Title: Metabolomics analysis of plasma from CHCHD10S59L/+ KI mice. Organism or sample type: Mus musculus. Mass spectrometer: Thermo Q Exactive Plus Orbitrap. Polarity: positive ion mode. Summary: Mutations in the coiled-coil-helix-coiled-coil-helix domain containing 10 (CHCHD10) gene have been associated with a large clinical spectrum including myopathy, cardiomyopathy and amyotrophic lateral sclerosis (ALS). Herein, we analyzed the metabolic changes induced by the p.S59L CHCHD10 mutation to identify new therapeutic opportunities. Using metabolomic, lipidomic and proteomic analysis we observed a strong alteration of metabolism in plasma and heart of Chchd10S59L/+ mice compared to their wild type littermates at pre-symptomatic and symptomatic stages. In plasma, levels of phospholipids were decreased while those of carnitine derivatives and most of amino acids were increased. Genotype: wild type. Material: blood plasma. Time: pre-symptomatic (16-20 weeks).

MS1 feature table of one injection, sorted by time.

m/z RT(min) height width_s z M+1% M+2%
757.372 2.82 3.3e5 3 - - -
403.207 2.82 3.2e5 10 - - -
562.362 2.82 9.1e5 13 - - -
435.233 2.82 7.0e5 8 - - -
441.215 2.82 5.9e5 5 - - -
71.991 2.82 4.8e5 2 - - -
459.233 2.82 4.1e5 3 - - -
535.243 2.82 3.3e5 5 - - -
224.056 2.83 5.7e5 6 - - -
207.106 2.83 4.4e5 19 - - -
408.205 2.83 4.3e5 14 - - -
132.066 2.83 4.2e5 5 - - -
427.118 2.83 4.1e5 5 - - -
478.264 2.83 1.9e6 9 1 35 -
130.159 2.83 8.1e5 5 - - -
204.087 2.83 4.5e5 6 - - -
77.039 2.83 3.5e5 2 - - -
221.371 2.83 3.4e5 2 - - -
363.175 2.83 3.3e5 7 - - -
390.338 2.83 8.9e5 8 - - -
138.995 2.83 8.8e5 7 - - -
755.374 2.83 7.0e5 5 - - -
220.104 2.83 4.4e5 8 - - -
147.092 2.83 4.1e5 9 - - -
503.259 2.84 7.6e5 10 - - -
119.090 2.84 3.3e5 4 - - -
235.093 2.84 3.1e5 6 - - -
496.274 2.84 1.9e6 8 - - -
181.042 2.84 5.7e5 4 - - -
226.144 2.84 5.0e5 12 - - -
475.228 2.84 3.9e5 10 - - -
449.229 2.84 3.0e5 4 - - -
375.175 2.85 1.9e6 11 - - -
61.041 2.85 1.3e6 4 - - -
385.159 2.85 1.2e6 12 - - -
74.097 2.85 9.7e5 3 - - -
366.338 2.85 1.9e6 11 1 30 -
83.061 2.85 1.6e6 3 - - -
88.076 2.85 1.6e6 5 1 11 -
106.087 2.85 1.5e6 11 - - -
550.325 2.85 1.3e6 7 1 23 -
163.031 2.85 1.2e6 7 - - -
105.070 2.85 5.3e5 2 - - -
378.194 2.85 4.9e5 12 - - -
368.354 2.85 4.3e5 6 - - -
463.228 2.85 3.4e5 6 - - -
504.262 2.85 3.2e5 4 - - -
225.049 2.86 1.1e6 7 - - -
370.369 2.86 9.0e5 6 - - -
388.178 2.86 8.9e5 10 - - -
325.250 2.86 7.1e5 10 - - -
487.228 2.86 6.9e5 10 - - -
349.159 2.86 5.3e5 5 - - -
120.102 2.86 3.2e5 16 - - -
179.026 2.86 3.9e5 7 - - -
603.536 2.86 3.8e5 10 - - -
177.096 2.86 3.3e5 15 - - -
279.138 2.86 3.2e5 7 - - -
160.061 2.86 3.1e5 7 - - -
118.087 2.87 2.6e6 2 - - -
484.274 2.87 1.8e6 9 1 27 -
466.264 2.87 7.1e5 8 - - -
445.253 2.87 4.4e5 13 - - -
358.198 2.87 4.4e5 5 - - -
386.163 2.87 3.3e5 11 - - -
221.200 2.87 5.6e5 3 - - -
206.045 2.87 4.4e5 8 - - -
123.100 2.87 3.7e5 14 - - -
391.206 2.87 8.9e5 13 - - -
254.095 2.87 5.2e5 10 - - -
165.028 2.87 3.6e5 7 - - -
125.016 2.88 2.0e6 3 - - -
74.097 2.88 1.3e6 2 - - -
149.101 2.88 6.9e5 13 - - -
112.051 2.88 1.0e6 6 - - -
256.074 2.88 7.0e5 6 - - -
448.252 2.88 4.8e5 11 - - -
431.201 2.89 1.4e6 12 1 27 -
83.061 2.89 1.5e6 3 - - -
257.304 2.90 5.9e5 10 - - -
433.217 2.90 8.0e5 12 - - -
377.191 2.91 2.0e6 12 - - -
239.122 2.91 6.3e5 9 - - -
106.087 2.91 1.6e6 15 - - -
335.170 2.91 1.4e6 11 - - -
191.107 2.91 3.0e5 9 - - -
547.342 2.91 1.1e6 10 - - -
72.082 2.92 3.3e5 11 - - -
190.050 2.92 6.9e5 8 - - -
548.346 2.93 3.3e5 12 - - -
166.073 2.93 1.3e6 6 1 10 -
562.305 2.93 3.9e5 8 - - -
407.201 2.94 1.2e6 13 - - -
258.116 2.94 5.7e5 6 - - -
343.341 2.94 4.0e5 11 - - -
776.562 2.94 3.9e5 7 1 45 -
403.170 2.94 3.8e5 13 - - -
360.147 2.94 3.5e5 9 - - -
341.133 2.94 3.5e5 9 - - -
88.076 2.94 1.9e6 11 - - -
